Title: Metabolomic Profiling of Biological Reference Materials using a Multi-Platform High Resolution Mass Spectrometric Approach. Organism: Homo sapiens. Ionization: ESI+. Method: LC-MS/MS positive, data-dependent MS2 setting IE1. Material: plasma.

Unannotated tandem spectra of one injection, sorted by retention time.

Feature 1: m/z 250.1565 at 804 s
57.0701/44
60.0808/25
67.0543/21
69.0699/23
71.0856/21
86.0963/103
113.0535/214
124.9996/34
184.0733/1000
185.0769/27
224.2384/32
238.2535/23
250.1565/344

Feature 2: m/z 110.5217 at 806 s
72.9371/41
77.9986/40
87.0040/1000
88.0042/416
90.9476/37
96.0092/217
97.0095/468
106.0148/56
108.0276/26

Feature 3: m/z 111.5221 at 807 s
55.0546/28
57.9350/38
59.9305/23
70.9418/250
78.9987/32
79.9963/26
88.0042/863
88.9523/146
89.0018/580
92.0801/23
97.0095/1000
98.0072/725
106.0148/124
106.9629/28
107.0124/85
109.0278/72

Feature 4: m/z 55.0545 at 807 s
51.0232/13
53.0025/191
53.0389/363
55.0545/1000

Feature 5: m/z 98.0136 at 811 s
55.9347/49
56.9425/300
70.0652/128
72.9371/603
77.9988/67
84.0029/40
87.0040/1000
90.9475/208
96.0094/246

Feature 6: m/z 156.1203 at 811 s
72.9371/95
73.9375/40
77.0417/86
87.0624/23
90.9476/76
91.9480/23
93.0367/59
105.0730/1000
113.9636/110
114.9660/108
121.0679/34
123.0835/37
131.9742/74
132.9762/85
133.1043/314

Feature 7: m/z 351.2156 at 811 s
67.0543/186
71.0856/159
85.1011/182
95.0854/208
109.1011/192
113.0962/216
121.0646/167
139.0755/252
141.1273/334
151.1118/576
163.0754/247
165.1277/686
167.0699/257
169.1218/317
181.0854/191
184.0731/617
203.1067/161
203.1428/271
205.0855/200
207.1379/167
217.1220/247
221.1164/265
221.1537/214
287.1996/320
297.1843/159
315.1950/568
333.2045/514
351.2137/1000

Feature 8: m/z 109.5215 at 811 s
72.9370/36
77.9986/44
86.0063/32
87.0040/1000
90.9476/28
96.0092/250

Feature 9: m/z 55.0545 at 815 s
51.0232/17
51.5551/14
53.0026/212
53.0389/432
55.0545/1000

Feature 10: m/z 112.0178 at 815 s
59.9304/29
70.9418/208
79.9964/24
88.0041/48
88.9523/121
89.0018/762
97.0094/86
98.0072/1000
106.9630/27
107.0126/106
110.0255/43

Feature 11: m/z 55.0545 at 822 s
53.0025/192
53.0137/28
53.0389/376
55.0545/1000

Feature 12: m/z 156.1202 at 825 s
72.9372/25
77.0417/105
87.0624/23
93.0366/62
105.0730/1000
113.9636/24
114.9665/23
121.0678/38
123.0836/39
133.1043/332

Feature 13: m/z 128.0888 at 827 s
59.0313/57
61.0107/27
62.9899/134
75.0261/50
77.0417/1000
79.0210/47
81.0002/161
82.0652/53
93.0366/364
95.0521/35
96.9949/65
100.0576/29
105.0730/911
121.0678/37
123.0832/29
128.0888/77

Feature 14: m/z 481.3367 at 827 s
57.0702/22
61.0398/102
71.0856/18
86.0963/211
87.0996/68
95.0855/25
104.1067/32
124.9995/35
163.0153/21
165.0196/22
184.0732/895
185.0766/43
421.2601/21
422.2643/77
481.3387/1000

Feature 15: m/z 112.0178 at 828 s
70.9418/93
79.9962/35
88.0041/37
88.9523/47
89.0018/829
92.0777/23
97.0094/89
98.0072/1000
107.0124/158
110.0254/33

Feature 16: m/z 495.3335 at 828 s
55.0370/44
61.0398/29
86.0963/100
104.1068/39
184.0732/887
185.0768/22
387.3249/92
398.3417/44
399.3239/24
434.3176/104
442.3329/25
460.2967/33
478.3061/21
495.3352/1000

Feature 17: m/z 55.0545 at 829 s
51.0233/14
53.0025/203
53.0389/352
55.0545/1000

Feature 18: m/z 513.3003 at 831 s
61.0398/22
86.0963/50
104.1069/102
184.0731/1000
185.0766/33
513.2991/174

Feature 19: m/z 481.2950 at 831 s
61.0404/79
86.0963/149
95.0852/21
104.1069/48
118.0861/36
124.9997/33
184.0732/1000
185.0771/35
313.2724/23

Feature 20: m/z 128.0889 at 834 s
59.0313/55
61.0107/33
62.9899/143
75.0261/77
77.0417/957
79.0210/38
81.0002/172
82.0651/25
87.0625/24
93.0366/373
95.0159/24
95.0522/29
96.9951/76
100.0578/23
105.0730/1000
109.0315/35
121.0679/35
123.0832/31
128.0892/78

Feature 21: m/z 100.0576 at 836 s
59.0314/151
61.0106/130
62.9898/68
72.0808/22
75.0261/131
77.0417/1000
79.0209/206
81.0002/117
93.0366/406
95.0159/93
95.0521/24
96.9952/35
100.0576/184

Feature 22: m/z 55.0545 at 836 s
51.0232/21
53.0025/180
53.0389/372
55.0545/1000

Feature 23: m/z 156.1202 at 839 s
77.0417/111
87.0622/31
93.0367/68
105.0730/1000
121.0680/34
123.0837/34
133.1044/332

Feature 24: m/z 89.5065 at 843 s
55.9348/134
72.0809/203
72.9372/596
87.0041/1000

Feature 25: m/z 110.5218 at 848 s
72.9370/32
77.9986/42
87.0040/1000
88.0042/255
90.9478/39
96.0093/220
97.0096/319
106.0149/40
108.0275/36
108.9583/26

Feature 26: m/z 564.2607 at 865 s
86.0964/46
104.1069/326
184.0733/1000
546.2480/35
564.2624/127

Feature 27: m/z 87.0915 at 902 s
58.0769/51
60.8941/53
70.0652/435
72.0764/166
87.0916/1000

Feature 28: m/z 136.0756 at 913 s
95.0605/1000
105.9348/978

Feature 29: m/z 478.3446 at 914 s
57.0701/23
60.0446/42
71.0857/52
83.0492/25
83.0856/21
86.0963/32
95.0855/23
97.0650/30
97.1013/32
111.1167/24
143.0255/101
184.0733/106
271.2050/21
346.7821/22
365.3199/22
383.3299/93
401.2961/26
419.2592/41
419.3069/1000
478.3391/238

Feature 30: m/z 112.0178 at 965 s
89.0019/852
98.0072/1000
107.0128/90

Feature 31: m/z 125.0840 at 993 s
83.0608/67
98.9841/1000
116.9721/127

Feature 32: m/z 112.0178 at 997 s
51.9543/45
57.9981/49
71.0605/67
89.0019/610
97.0091/75
98.0072/1000
107.0125/212
110.0257/63

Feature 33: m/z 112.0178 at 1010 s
89.0020/628
97.0094/65
98.0072/1000
107.0126/108

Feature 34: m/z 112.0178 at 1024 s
54.9749/40
55.0631/42
67.9401/45
89.0018/868
98.0072/1000
107.0126/165

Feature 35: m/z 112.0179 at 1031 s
61.0562/30
71.0607/31
77.9364/34
88.0042/72
89.0019/710
97.0094/55
98.0072/1000
107.0127/104
110.0258/62
112.0174/39

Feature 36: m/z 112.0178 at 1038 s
88.0042/69
89.0018/562
97.0094/81
98.0072/1000
107.0126/109

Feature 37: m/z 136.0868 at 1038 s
95.0602/243
136.0867/1000

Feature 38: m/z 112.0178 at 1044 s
62.0475/41
62.9282/39
89.0019/757
97.0094/126
98.0073/1000
107.0127/146

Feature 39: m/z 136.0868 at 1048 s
136.0215/1000
136.0616/47
136.0870/108
136.1125/103

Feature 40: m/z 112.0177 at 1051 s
70.0648/40
71.0604/38
84.0557/39
89.0018/1000
95.0606/46
97.0094/51
98.0072/901
106.0150/41
107.0124/125
110.0256/52

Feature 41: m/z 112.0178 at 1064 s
71.0607/39
76.9337/35
79.9964/37
88.0040/48
89.0018/566
97.0094/42
98.0072/1000
105.9036/44
107.0123/145
110.0257/100

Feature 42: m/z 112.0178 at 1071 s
89.0019/627
91.9255/42
97.0096/54
98.0072/1000
98.9345/47
107.0124/114
110.0254/85

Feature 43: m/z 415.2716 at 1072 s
145.9798/21
176.9922/35
184.0723/73
189.0139/24
302.1444/73
303.1114/21
303.1447/136
308.7319/26
415.2710/1000

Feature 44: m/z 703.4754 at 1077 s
86.0962/30
184.0732/1000
391.2083/168
703.4730/461

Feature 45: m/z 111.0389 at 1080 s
57.9350/31
78.9986/29
88.0041/871
97.0095/1000
106.0148/126
109.0276/108

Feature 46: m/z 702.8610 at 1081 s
90.9764/112
158.9639/173
226.9511/1000
294.9384/57
362.9257/191
430.9131/54

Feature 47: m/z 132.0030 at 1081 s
62.9292/1000
62.9820/36
73.0283/60
78.9986/39
80.9396/42
82.0140/22
88.0042/716
88.0759/28
89.0018/450
90.9766/677
97.0095/910
98.0072/668
100.0133/21
100.0243/161
103.9555/53
106.0145/110
107.0124/43
109.0277/62
110.0256/47
115.9639/203
116.9719/70
117.9595/150
118.0340/59
121.9660/845
122.0191/21
123.9702/23

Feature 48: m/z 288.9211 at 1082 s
56.9650/32
57.0702/28
86.0963/37
90.9766/1000
92.0806/24
104.1068/62
158.0391/118
167.0441/98
184.0735/134
220.9343/360
237.9078/103
240.0999/37
255.9200/38
259.1420/30
265.9034/39
265.9302/173
268.1468/108
277.1538/116

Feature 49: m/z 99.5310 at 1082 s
55.0546/55
56.9425/22
56.9650/61
57.9350/547
58.9429/24
58.9610/34
72.0807/32
72.9369/55
73.9377/44
74.9376/31
75.9454/45
78.9987/30
83.0853/25
84.9457/22
87.0038/24
88.0042/844
90.9476/29
92.9479/24
97.0095/1000

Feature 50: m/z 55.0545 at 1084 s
51.0232/22
53.0025/154
53.0389/365
55.0545/1000

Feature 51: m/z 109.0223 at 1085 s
67.0543/57
67.9349/128
70.9418/38
74.9975/21
77.0009/32
84.0028/25
86.0063/1000
88.9522/36
95.0116/288
107.0300/34
